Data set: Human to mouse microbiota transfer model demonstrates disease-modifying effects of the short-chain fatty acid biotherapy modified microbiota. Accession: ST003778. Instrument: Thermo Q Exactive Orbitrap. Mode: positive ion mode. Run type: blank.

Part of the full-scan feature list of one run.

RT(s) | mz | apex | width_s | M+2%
920 | 124.1004 | 1.3e5 | 16 | -
920 | 202.0483 | 9.8e4 | 88 | -
920 | 398.3249 | 9.4e4 | 21 | -
921 | 201.1327 | 1.3e5 | 35 | -
921 | 218.1870 | 9.1e4 | 13 | -
922 | 184.0740 | 2.7e5 | 46 | -
922 | 161.0507 | 2.6e5 | 14 | -
922 | 428.8225 | 1.5e5 | 30 | -
923 | 131.1626 | 2.2e5 | 36 | -
923 | 348.2579 | 8.9e4 | 11 | -
924 | 218.0430 | 1.5e5 | 68 | -
924 | 453.2783 | 1.2e5 | 5 | -
925 | 138.0655 | 1.2e5 | 14 | -
925 | 166.0650 | 1.1e5 | 17 | -
925 | 181.1087 | 9.8e4 | 49 | -
925 | 320.1976 | 9.5e4 | 32 | -
925 | 102.0341 | 9.4e4 | 15 | -
925 | 92.0596 | 8.6e4 | 10 | -
925 | 266.8660 | 4.4e5 | 46 | -
925 | 422.7789 | 1.4e5 | 25 | -
926 | 214.1264 | 1.4e5 | 14 | -
926 | 179.1073 | 8.9e4 | 15 | -
927 | 488.7520 | 1.3e5 | 37 | -
927 | 612.7601 | 1.2e5 | 13 | -
927 | 109.0812 | 8.9e4 | 11 | -
927 | 176.0924 | 8.6e4 | 21 | -
928 | 202.8929 | 1.2e5 | 52 | -
929 | 322.8329 | 1.8e5 | 30 | -
929 | 504.7266 | 1.6e5 | 17 | -
929 | 590.7798 | 1.4e5 | 32 | -
930 | 300.8407 | 2.9e5 | 56 | -
930 | 273.2013 | 9.2e4 | 7 | -
930 | 308.2186 | 9.0e4 | 35 | -
931 | 453.2779 | 1.3e5 | 12 | -
931 | 340.8040 | 1.2e5 | 10 | -
931 | 372.2501 | 1.2e5 | 137 | -
931 | 574.8052 | 9.8e4 | 32 | -
931 | 506.7977 | 9.0e4 | 11 | -
932 | 192.1262 | 2.6e5 | 28 | -
932 | 342.2665 | 1.0e5 | 13 | -
933 | 212.0624 | 2.1e5 | 4 | -
933 | 227.1394 | 8.7e4 | 9 | -
934 | 366.8216 | 1.5e5 | 48 | -
934 | 356.8059 | 1.3e5 | 58 | -
934 | 122.5474 | 1.2e5 | 31 | -
934 | 221.1177 | 1.1e5 | 34 | -
935 | 212.1123 | 1.9e5 | 18 | -
935 | 382.7932 | 1.7e5 | 45 | -
935 | 116.0021 | 1.5e5 | 54 | -
935 | 258.8850 | 1.2e5 | 31 | -
936 | 158.0925 | 3.5e5 | 83 | -
936 | 324.2288 | 1.1e5 | 42 | -
936 | 200.1227 | 9.6e4 | 32 | -
937 | 143.0111 | 9.3e4 | 13 | -
937 | 360.1819 | 8.8e4 | 11 | -
938 | 256.1389 | 3.9e5 | 399 | -
938 | 404.7783 | 1.2e5 | 28 | -
938 | 728.6903 | 1.2e5 | 22 | -
938 | 388.8044 | 8.6e4 | 25 | -
939 | 150.0271 | 1.2e5 | 29 | -
939 | 256.1656 | 1.0e5 | 9 | -
940 | 340.2044 | 1.3e5 | 24 | -
940 | 136.9464 | 8.9e4 | 18 | -
940 | 482.7519 | 8.8e4 | 8 | -
941 | 340.3282 | 1.5e5 | 10 | -
941 | 628.7338 | 1.4e5 | 31 | -
941 | 472.3782 | 1.2e5 | 112 | -
942 | 520.7003 | 1.3e5 | 45 | -
942 | 244.8841 | 1.0e5 | 45 | -
943 | 606.7536 | 1.8e5 | 75 | -
943 | 284.1976 | 1.2e5 | 48 | -
943 | 438.7528 | 1.2e5 | 42 | -
944 | 344.8407 | 2.0e5 | 55 | -
944 | 200.1762 | 1.5e5 | 79 | -
944 | 227.1993 | 9.5e4 | 10 | -
945 | 340.3032 | 2.8e5 | 91 | -
945 | 453.4100 | 1.4e5 | 17 | -
946 | 212.0684 | 1.4e5 | 18 | -
947 | 155.6034 | 1.4e5 | 43 | -
947 | 198.0768 | 1.2e5 | 7 | -
947 | 297.1448 | 1.1e5 | 88 | -
948 | 212.1122 | 1.7e5 | 29 | -
948 | 544.7529 | 1.2e5 | 40 | -
948 | 318.8131 | 1.2e5 | 22 | -
949 | 341.2190 | 1.4e5 | 107 | -
949 | 506.7982 | 8.7e4 | 19 | -
951 | 744.6644 | 1.4e5 | 51 | -
951 | 102.0340 | 1.2e5 | 19 | -
951 | 343.1539 | 9.1e4 | 17 | -
952 | 340.1917 | 1.7e5 | 14 | -
952 | 212.0624 | 1.5e5 | 16 | -
952 | 453.2782 | 1.3e5 | 8 | -
952 | 413.7918 | 1.0e5 | 33 | -
952 | 666.6875 | 9.1e4 | 9 | -
953 | 338.8067 | 1.4e5 | 34 | -
953 | 236.8664 | 1.3e5 | 9 | -
954 | 250.1893 | 1.1e5 | 33 | -
956 | 462.3510 | 1.3e5 | 19 | -
956 | 186.0766 | 1.0e5 | 28 | -
956 | 232.1661 | 8.8e4 | 31 | -
